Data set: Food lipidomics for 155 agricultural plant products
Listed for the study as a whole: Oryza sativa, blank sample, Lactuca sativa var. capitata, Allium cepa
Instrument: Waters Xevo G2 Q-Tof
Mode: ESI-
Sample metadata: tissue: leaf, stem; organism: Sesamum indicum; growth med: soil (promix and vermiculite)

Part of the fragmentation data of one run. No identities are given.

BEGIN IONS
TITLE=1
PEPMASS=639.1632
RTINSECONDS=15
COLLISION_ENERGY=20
113.021 16
145.024 7
150.033 5
161.024 11
162.033 4
179.031 24
179.043 6
251.063 5
298.996 9
299.019 52
299.064 7
300.026 29
301.036 11
313.989 5
314.046 36
314.079 5
315.052 72
315.167 19
315.371 22
316.068 5
459.090 7
639.163 100
END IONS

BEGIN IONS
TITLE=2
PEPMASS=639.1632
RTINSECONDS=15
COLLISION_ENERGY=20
128.952 3
133.032 4
135.045 5
161.027 9
161.039 7
162.023 5
179.044 5
180.035 9
199.043 4
228.040 11
251.059 7
255.031 13
271.015 4
299.017 44
300.028 29
301.022 13
313.041 10
314.009 27
314.037 65
315.054 100
356.143 4
475.085 4
END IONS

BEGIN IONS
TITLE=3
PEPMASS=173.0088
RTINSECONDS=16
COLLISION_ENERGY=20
133.033 100
END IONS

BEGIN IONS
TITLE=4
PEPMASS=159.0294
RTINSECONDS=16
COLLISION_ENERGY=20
133.025 100
END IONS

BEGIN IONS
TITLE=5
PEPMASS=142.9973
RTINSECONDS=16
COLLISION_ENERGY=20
117.027 100
END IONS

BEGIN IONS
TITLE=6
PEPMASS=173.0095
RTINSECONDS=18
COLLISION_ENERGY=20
132.018 100
END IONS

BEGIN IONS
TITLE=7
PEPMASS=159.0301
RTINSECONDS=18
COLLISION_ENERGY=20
132.024 100
133.037 23
END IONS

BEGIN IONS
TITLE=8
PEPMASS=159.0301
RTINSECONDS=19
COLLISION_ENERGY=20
132.018 100
133.028 73
134.029 19
END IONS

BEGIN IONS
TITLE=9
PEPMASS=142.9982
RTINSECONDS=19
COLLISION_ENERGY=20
100.933 100
END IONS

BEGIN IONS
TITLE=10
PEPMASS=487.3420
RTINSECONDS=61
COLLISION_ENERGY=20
135.043 2
226.886 1
253.181 1
257.151 1
300.882 1
389.280 1
392.311 1
408.324 1
421.323 3
421.375 1
423.325 1
427.306 1
441.326 3
442.336 1
444.387 6
469.312 1
469.354 8
470.352 1
471.331 1
487.347 100
END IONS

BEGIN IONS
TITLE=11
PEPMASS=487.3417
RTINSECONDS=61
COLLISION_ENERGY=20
107.040 2
139.114 1
233.827 1
270.898 1
300.879 2
307.241 2
379.326 1
393.336 1
407.321 1
411.299 3
425.359 1
425.494 1
426.358 2
428.315 1
429.305 1
442.329 2
443.357 4
467.307 2
469.323 5
470.327 4
487.347 100
END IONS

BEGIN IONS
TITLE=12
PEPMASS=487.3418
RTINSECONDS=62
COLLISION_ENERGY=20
345.811 2
376.235 1
376.311 1
406.321 1
424.312 1
425.346 1
425.395 1
426.356 1
441.338 2
467.309 1
469.334 11
469.478 1
469.953 1
470.342 2
471.361 1
475.990 1
487.336 100
END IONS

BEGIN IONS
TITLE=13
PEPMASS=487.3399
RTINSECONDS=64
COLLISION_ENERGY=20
99.974 2
227.864 1
341.220 2
370.314 1
457.328 3
472.321 2
487.336 100
END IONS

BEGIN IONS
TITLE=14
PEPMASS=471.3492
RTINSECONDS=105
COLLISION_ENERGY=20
471.348 100
471.494 1
END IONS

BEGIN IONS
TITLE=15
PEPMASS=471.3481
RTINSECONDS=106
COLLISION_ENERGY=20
151.110 1
471.349 100
END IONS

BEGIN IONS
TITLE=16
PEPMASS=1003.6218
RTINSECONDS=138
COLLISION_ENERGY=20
105.051 6
217.070 100
218.007 17
218.073 10
270.938 7
397.288 6
398.304 10
457.312 19
465.213 9
502.296 6
751.394 9
END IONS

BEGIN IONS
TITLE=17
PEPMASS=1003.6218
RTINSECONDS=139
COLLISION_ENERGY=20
217.069 98
320.714 31
405.217 32
430.090 34
458.306 66
501.343 28
724.431 100
818.721 51
865.914 31
963.607 40
END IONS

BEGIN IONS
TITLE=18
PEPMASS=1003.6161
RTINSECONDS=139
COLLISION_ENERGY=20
157.058 14
216.268 14
217.075 92
218.068 35
219.877 13
341.889 30
397.283 54
398.310 14
443.824 10
457.317 100
458.328 33
END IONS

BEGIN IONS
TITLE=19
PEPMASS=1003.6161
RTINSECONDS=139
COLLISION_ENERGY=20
132.166 61
176.209 100
188.130 65
217.070 84
263.300 71
457.324 61
501.300 81
END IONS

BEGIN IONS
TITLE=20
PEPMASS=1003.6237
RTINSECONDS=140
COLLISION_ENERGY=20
217.071 100
298.131 7
397.294 7
457.325 45
459.328 22
END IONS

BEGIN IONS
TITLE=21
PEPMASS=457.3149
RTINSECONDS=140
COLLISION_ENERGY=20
134.863 61
408.320 51
408.354 100
455.361 100
END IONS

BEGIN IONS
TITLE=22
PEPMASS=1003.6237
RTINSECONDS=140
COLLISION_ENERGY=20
217.070 75
217.084 100
356.875 83
457.325 75
END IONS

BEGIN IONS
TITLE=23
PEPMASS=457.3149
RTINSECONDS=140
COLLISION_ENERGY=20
109.025 100
251.887 90
408.352 77
455.353 58
455.375 74
END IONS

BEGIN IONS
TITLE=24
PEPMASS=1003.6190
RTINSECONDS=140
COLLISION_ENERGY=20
217.058 45
217.068 100
458.320 42
END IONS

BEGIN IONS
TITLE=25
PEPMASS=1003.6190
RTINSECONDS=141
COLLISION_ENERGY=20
217.067 100
309.211 46
358.992 39
416.030 36
457.323 76
501.300 36
509.960 32
843.585 32
END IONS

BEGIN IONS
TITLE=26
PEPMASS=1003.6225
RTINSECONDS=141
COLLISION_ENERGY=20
178.132 100
197.876 78
218.079 74
457.333 74
1003.623 85
END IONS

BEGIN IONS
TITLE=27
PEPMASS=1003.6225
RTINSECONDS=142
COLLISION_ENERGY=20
397.300 75
503.298 64
1001.591 100
END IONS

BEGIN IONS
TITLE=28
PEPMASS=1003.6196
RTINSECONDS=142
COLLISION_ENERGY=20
149.827 78
341.281 66
526.464 100
END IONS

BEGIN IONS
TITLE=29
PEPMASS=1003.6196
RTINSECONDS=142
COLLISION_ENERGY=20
217.076 43
458.357 43
458.420 100
501.329 40
648.300 59
919.633 59
1001.597 57
END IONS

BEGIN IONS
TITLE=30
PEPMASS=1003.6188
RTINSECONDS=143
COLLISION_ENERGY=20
217.071 100
397.292 30
740.268 26
1001.586 32
END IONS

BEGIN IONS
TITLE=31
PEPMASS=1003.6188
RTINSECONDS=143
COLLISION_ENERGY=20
1002.670 100
END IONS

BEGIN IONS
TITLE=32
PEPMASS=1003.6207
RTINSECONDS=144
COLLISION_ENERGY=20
179.046 20
397.290 54
399.306 69
457.320 100
501.177 20
695.158 19
END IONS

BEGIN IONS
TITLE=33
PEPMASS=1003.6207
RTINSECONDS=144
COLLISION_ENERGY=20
455.376 100
538.330 48
917.334 55
983.099 52
END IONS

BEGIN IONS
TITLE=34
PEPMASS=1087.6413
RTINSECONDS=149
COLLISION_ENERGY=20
145.058 12
176.852 8
225.015 7
279.268 9
279.286 3
305.248 6
305.264 12
307.255 5
323.260 29
324.253 4
379.287 8
439.307 100
440.303 8
440.330 10
441.296 5
499.330 24
500.332 6
501.343 17
543.314 32
545.356 4
1047.752 15
1073.781 11
END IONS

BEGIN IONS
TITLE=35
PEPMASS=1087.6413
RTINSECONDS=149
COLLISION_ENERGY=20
217.073 17
239.053 5
279.286 6
305.231 5
306.247 14
323.259 22
323.295 27
324.262 5
370.722 7
439.318 100
439.452 41
440.311 6
499.332 18
500.321 20
688.815 6
894.475 6
END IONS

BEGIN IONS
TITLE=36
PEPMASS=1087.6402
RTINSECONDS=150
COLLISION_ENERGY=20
279.270 3
281.248 4
305.249 10
306.262 2
323.257 17
373.904 5
439.307 100
439.344 9
439.405 3
440.307 24
441.326 5
499.330 36
500.329 14
500.470 8
500.612 5
501.351 2
543.300 5
543.326 9
544.329 7
END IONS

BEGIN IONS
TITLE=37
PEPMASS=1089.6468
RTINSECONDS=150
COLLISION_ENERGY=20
217.077 25
279.264 18
281.252 34
300.265 12
305.253 64
306.256 18
439.307 100
440.311 22
440.336 23
441.303 26
500.324 11
601.755 21
691.265 12
END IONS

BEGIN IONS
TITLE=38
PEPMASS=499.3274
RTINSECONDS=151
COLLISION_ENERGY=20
122.040 3
125.024 2
163.081 3
263.236 3
279.271 58
280.272 9
281.245 21
299.260 10
305.248 100
305.283 4
306.254 14
307.241 3
307.259 6
323.260 6
365.268 4
END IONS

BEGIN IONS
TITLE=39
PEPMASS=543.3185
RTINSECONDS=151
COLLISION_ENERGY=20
279.276 70
280.272 44
281.239 23
305.245 100
305.276 12
439.301 33
END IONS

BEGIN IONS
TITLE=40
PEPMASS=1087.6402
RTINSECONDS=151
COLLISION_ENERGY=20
154.945 12
191.017 7
279.272 22
305.242 7
305.261 11
306.226 14
306.249 9
306.276 10
323.263 38
324.265 10
341.259 21
379.277 11
439.249 8
439.305 100
440.275 27
440.327 42
444.114 15
499.338 18
500.322 11
543.306 11
545.297 10
797.462 8
END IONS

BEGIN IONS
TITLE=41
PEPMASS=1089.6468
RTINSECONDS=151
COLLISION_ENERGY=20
279.269 14
279.291 14
306.246 17
324.294 21
439.304 100
440.304 28
499.326 12
500.350 8
END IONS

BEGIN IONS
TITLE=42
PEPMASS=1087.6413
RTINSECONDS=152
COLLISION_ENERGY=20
281.254 2
305.245 8
323.252 5
323.270 4
324.263 4
341.261 2
439.304 100
440.300 20
440.318 10
458.308 5
490.684 2
499.328 44
499.440 11
500.324 9
500.359 2
501.336 4
543.315 12
544.295 2
544.336 4
END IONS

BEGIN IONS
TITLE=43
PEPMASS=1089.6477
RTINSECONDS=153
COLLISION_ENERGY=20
279.266 74
305.229 20
323.269 39
343.274 18
355.735 30
439.302 66
439.331 15
440.310 100
461.191 31
499.323 66
500.334 44
501.114 18
574.308 16
810.446 14
END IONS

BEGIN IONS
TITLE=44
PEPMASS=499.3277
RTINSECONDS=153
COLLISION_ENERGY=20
101.020 5
108.018 5
263.245 3
279.265 44
280.268 5
281.227 3
281.254 17
282.254 6
305.248 100
306.248 16
308.258 2
315.663 5
323.255 7
379.279 5
END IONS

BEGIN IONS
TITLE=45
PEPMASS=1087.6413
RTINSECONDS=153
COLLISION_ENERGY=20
279.243 7
279.271 4
302.001 6
305.242 19
305.269 7
306.264 17
321.284 5
323.268 8
439.312 100
439.337 28
440.311 37
441.335 5
499.313 75
499.365 7
500.336 4
544.310 4
545.305 4
END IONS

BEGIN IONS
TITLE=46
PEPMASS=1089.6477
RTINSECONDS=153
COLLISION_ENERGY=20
279.270 7
300.279 9
305.239 7
306.256 14
306.271 11
323.251 20
324.268 9
439.227 8
439.305 29
440.315 100
441.323 7
441.788 7
499.315 7
500.344 10
501.314 14
543.319 12
545.306 7
736.384 11
786.562 22
884.310 13
END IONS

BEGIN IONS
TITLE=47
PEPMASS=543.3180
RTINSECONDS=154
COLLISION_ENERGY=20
253.216 6
279.221 6
279.270 58
280.232 7
299.264 19
305.248 100
305.348 14
306.262 10
307.272 17
323.260 10
323.283 5
379.284 7
439.301 9
END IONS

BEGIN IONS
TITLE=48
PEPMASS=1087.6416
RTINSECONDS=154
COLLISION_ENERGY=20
279.264 6
305.255 14
306.249 4
323.260 17
324.262 3
341.274 6
439.308 100
440.311 19
441.324 3
499.326 32
500.326 8
543.304 10
544.331 3
545.341 2
END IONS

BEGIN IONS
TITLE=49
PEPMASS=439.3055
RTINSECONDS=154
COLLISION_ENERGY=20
108.022 12
109.031 2
263.230 3
263.250 3
279.267 31
280.270 5
281.248 6
305.247 100
306.250 25
308.266 2
END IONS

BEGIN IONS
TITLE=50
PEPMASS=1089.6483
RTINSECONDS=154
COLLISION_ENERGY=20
179.030 14
279.274 45
289.970 25
305.240 31
305.260 28
307.258 17
379.275 18
439.300 100
440.309 33
441.335 24
442.327 20
499.337 59
500.327 17
561.209 30
END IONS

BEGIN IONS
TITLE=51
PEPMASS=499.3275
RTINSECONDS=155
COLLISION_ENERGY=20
101.024 4
101.052 2
279.272 27
279.797 6
280.272 8
280.289 22
281.246 17
281.312 5
282.262 5
282.298 8
283.252 3
299.264 6
305.249 100
306.252 21
321.283 3
323.259 9
365.271 3
439.311 4
END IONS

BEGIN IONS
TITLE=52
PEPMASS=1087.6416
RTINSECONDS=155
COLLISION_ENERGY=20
281.252 79
282.239 16
305.253 12
306.247 51
321.066 12
323.259 31
324.291 12
379.298 12
439.301 100
440.314 14
441.297 13
499.294 50
499.323 60
502.004 11
1080.437 11
END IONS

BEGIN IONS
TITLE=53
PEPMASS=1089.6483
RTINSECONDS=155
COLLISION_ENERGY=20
263.240 21
280.270 50
305.252 46
306.250 50
323.250 94
342.242 35
439.321 76
439.349 29
440.304 100
500.321 37
543.329 35
END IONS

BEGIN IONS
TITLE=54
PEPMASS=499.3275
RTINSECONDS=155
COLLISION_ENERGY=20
263.244 5
279.270 25
280.260 16
280.282 3
281.249 23
299.241 2
299.276 3
304.273 3
305.249 100
306.250 33
323.255 18
323.288 2
324.263 4
335.294 4
365.263 3
366.267 2
367.294 3
439.290 2
END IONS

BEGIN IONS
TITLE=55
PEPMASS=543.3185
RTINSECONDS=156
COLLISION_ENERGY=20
305.252 100
END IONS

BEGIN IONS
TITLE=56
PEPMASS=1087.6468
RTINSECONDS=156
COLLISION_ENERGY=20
139.873 3
279.269 36
300.254 5
305.245 10
306.257 7
323.259 26
439.311 100
440.294 11
440.316 17
440.396 3
441.309 10
479.121 3
499.331 71
500.327 5
541.406 3
543.308 33
543.366 4
862.299 6
1087.632 60
END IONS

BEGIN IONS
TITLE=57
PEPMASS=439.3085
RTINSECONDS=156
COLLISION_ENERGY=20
108.022 15
109.033 4
261.271 4
279.268 26
281.247 4
305.249 100
305.325 3
306.247 18
END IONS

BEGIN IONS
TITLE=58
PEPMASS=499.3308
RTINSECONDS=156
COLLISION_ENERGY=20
99.927 9
279.272 57
279.290 31
281.240 19
281.269 18
305.251 100
306.253 74
321.271 9
323.257 28
366.282 10
419.327 9
END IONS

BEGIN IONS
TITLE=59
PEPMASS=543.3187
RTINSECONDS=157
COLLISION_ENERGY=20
154.949 100
187.877 59
279.281 71
305.253 59
306.245 56
410.183 91
END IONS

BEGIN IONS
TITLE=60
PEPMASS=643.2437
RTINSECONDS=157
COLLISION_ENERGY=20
101.937 8
116.926 100
117.928 10
140.928 39
154.948 6
158.938 13
158.952 7
184.920 14
214.962 6
243.931 7
257.074 12
259.015 14
425.195 9
426.220 19
493.382 9
557.233 22
557.268 6
558.245 25
598.265 11
599.234 15
600.253 8
643.253 38
END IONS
